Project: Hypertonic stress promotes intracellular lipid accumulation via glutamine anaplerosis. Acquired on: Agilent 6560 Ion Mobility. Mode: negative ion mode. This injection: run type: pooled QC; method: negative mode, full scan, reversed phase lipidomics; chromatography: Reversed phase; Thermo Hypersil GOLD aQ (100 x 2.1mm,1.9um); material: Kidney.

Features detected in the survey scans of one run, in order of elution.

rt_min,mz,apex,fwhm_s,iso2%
22.37,251.0022,1.1e4,29,-
22.40,232.9850,8.9e3,28,-
22.40,238.9947,8.2e3,20,-
22.40,1169.0785,7.7e3,113,-
22.42,333.0112,1.5e4,8,-
22.42,377.0091,1.3e4,77,-
22.42,207.0045,8.0e3,49,-
22.42,253.0085,7.8e3,29,-
22.43,264.9909,1.5e4,137,-
22.43,265.0087,1.0e4,39,-
22.43,292.9952,1.0e4,9,-
22.43,260.9973,9.3e3,35,-
22.45,349.0083,1.3e4,27,-
22.45,603.0301,1.2e4,63,-
22.45,267.0054,1.1e4,25,-
22.45,199.0001,9.6e3,217,-
22.47,543.0259,1.4e4,57,-
22.47,305.0054,1.3e4,21,-
22.47,303.0042,1.2e4,26,-
22.47,266.9879,1.1e4,25,-
22.47,271.0036,1.1e4,26,-
22.48,336.9988,1.5e4,35,-
22.48,241.0089,1.5e4,11,-
22.48,230.9878,1.3e4,23,-
22.48,252.9906,1.1e4,289,-
22.48,210.9997,9.6e3,291,-
22.48,260.9953,8.6e3,7,-
22.50,257.0026,1.4e4,449,-
22.50,294.9959,1.0e4,12,-
22.50,271.0178,8.4e3,10,-
22.52,471.0167,1.4e4,26,-
22.52,333.0077,1.4e4,8,-
22.52,491.0190,1.3e4,72,-
22.52,295.0169,8.2e3,12,-
22.52,243.1231,7.8e3,38,-
22.55,337.0069,1.4e4,25,-
22.55,333.0094,1.4e4,27,-
22.55,242.9878,1.3e4,22,-
22.55,205.0065,8.4e3,8,-
22.55,243.0047,8.3e3,22,-
22.57,214.9959,9.3e3,69,-
22.58,473.0170,1.4e4,11,-
22.58,349.0037,1.1e4,8,-
22.58,266.9986,1.1e4,25,-
22.58,218.9977,1.0e4,15,-
22.60,273.0075,1.2e4,7,-
22.60,459.2258,7.6e3,5,-
22.62,250.9940,9.3e3,8,-
22.62,261.0003,9.2e3,9,-
22.62,357.1900,8.3e3,87,-
22.70,596.5254,2.0e4,9,-
22.70,185.0275,1.1e4,327,-
22.72,315.0082,8.9e3,5,-
22.72,283.0059,8.1e3,25,-
22.73,257.1386,9.2e3,260,-
22.77,276.9923,9.7e3,11,-
22.78,870.6216,1.6e4,16,-
22.78,840.5742,8.1e3,18,-
22.80,842.5905,2.3e4,16,-
22.80,313.0070,8.2e3,22,-
22.80,838.5586,7.6e3,13,-
22.82,814.5590,1.6e4,18,-
22.82,812.5416,1.3e4,17,-
22.83,802.5597,1.8e4,21,-
22.83,187.0970,8.3e3,32,-
22.85,786.5281,2.2e4,19,-
22.85,774.5487,9.7e3,19,-
22.85,345.1554,8.4e3,34,-
22.85,273.0977,7.9e3,23,-
22.88,215.0922,1.7e4,27,-
22.93,667.5129,1.1e4,27,-
22.95,231.0869,2.4e4,20,-
22.95,100.9333,1.0e4,31,-
22.98,804.5736,1.2e4,22,-
22.98,832.6056,8.6e3,11,-
23.00,145.0503,1.4e4,22,-
23.11,146.9645,1.2e4,28,-
23.13,506.3326,1.7e4,6,-
23.43,136.9831,1.5e4,30,-
23.45,184.9498,1.1e4,20,31
23.55,210.9489,8.6e3,21,-
23.56,206.9721,1.7e4,44,-
27.31,187.0969,8.1e3,11,-
27.36,180.9880,1.4e4,23,-
27.61,276.9941,1.0e4,69,-
27.76,245.0010,8.0e3,9,-
27.79,204.9897,1.3e4,57,-
27.88,421.1863,2.1e4,9,5
27.88,201.1127,1.0e4,10,-
27.94,244.9982,9.1e3,30,-
27.99,289.0066,9.6e3,54,-
28.01,230.9874,1.3e4,33,-
28.11,236.9961,9.4e3,98,-
28.24,244.9981,8.1e3,10,-
28.29,387.0174,9.5e3,62,-
28.31,305.0051,8.0e3,35,-
28.37,415.0177,8.7e3,42,-
28.39,369.0021,1.0e4,52,-
28.42,301.0033,8.8e3,44,-
28.44,215.1284,1.4e4,8,-
28.62,242.1754,7.8e3,7,-
28.64,298.9982,9.6e3,81,-
28.66,313.0048,7.9e3,37,-
28.67,262.9973,9.4e3,21,-
28.67,304.9993,8.3e3,14,-
28.67,276.9962,7.6e3,21,-
28.71,321.0088,9.3e3,67,-
28.74,368.9998,1.0e4,5,-
28.74,295.0014,9.1e3,11,-
28.76,283.0028,7.8e3,49,-
28.82,294.9975,7.8e3,6,-
28.85,313.0019,7.7e3,40,-
28.87,381.0100,9.1e3,69,-
28.87,449.0186,8.1e3,8,-
28.90,451.0185,8.6e3,39,-
28.92,515.0150,1.0e4,5,-
28.92,262.9930,8.3e3,16,-
29.00,295.0004,8.3e3,57,-
29.02,229.1441,1.6e4,10,-
29.02,272.9960,7.8e3,18,-
29.04,304.9978,1.0e4,12,-
29.04,353.0081,8.9e3,98,-
29.04,451.0344,7.9e3,5,-
29.05,280.9949,9.6e3,36,-
29.07,363.0075,1.1e4,44,-
29.09,317.0028,9.1e3,76,-
29.10,305.0021,9.4e3,44,-
29.10,302.9988,8.4e3,43,-
29.12,301.0020,1.1e4,69,-
29.15,321.0061,8.8e3,31,-
29.17,431.0151,9.6e3,60,-
29.17,349.0054,9.1e3,125,-
29.19,292.9919,8.0e3,21,-
29.20,365.0097,9.3e3,59,-
29.24,337.0038,9.8e3,46,-
29.24,545.0239,8.1e3,43,-
29.25,262.9931,8.2e3,32,-
29.27,236.9920,8.8e3,5,-
29.29,345.0043,9.5e3,86,-
29.30,279.0012,8.0e3,92,-
29.32,280.9933,8.7e3,23,-
29.32,347.0034,8.2e3,49,-
29.34,477.0189,9.2e3,46,-
29.44,381.0040,1.1e4,29,-
29.45,543.0271,8.6e3,54,-
29.45,282.9985,7.9e3,57,-
29.52,397.0105,9.9e3,61,-
29.52,431.0099,9.7e3,22,-
29.54,523.0164,9.9e3,54,-
29.55,243.1598,2.2e4,9,-
29.55,336.9998,1.0e4,25,-
29.58,655.0345,8.3e3,37,-
29.65,430.9982,9.9e3,4,-
29.73,451.0047,1.2e4,12,-
29.85,337.0044,7.8e3,5,-
29.87,345.0016,8.6e3,6,-
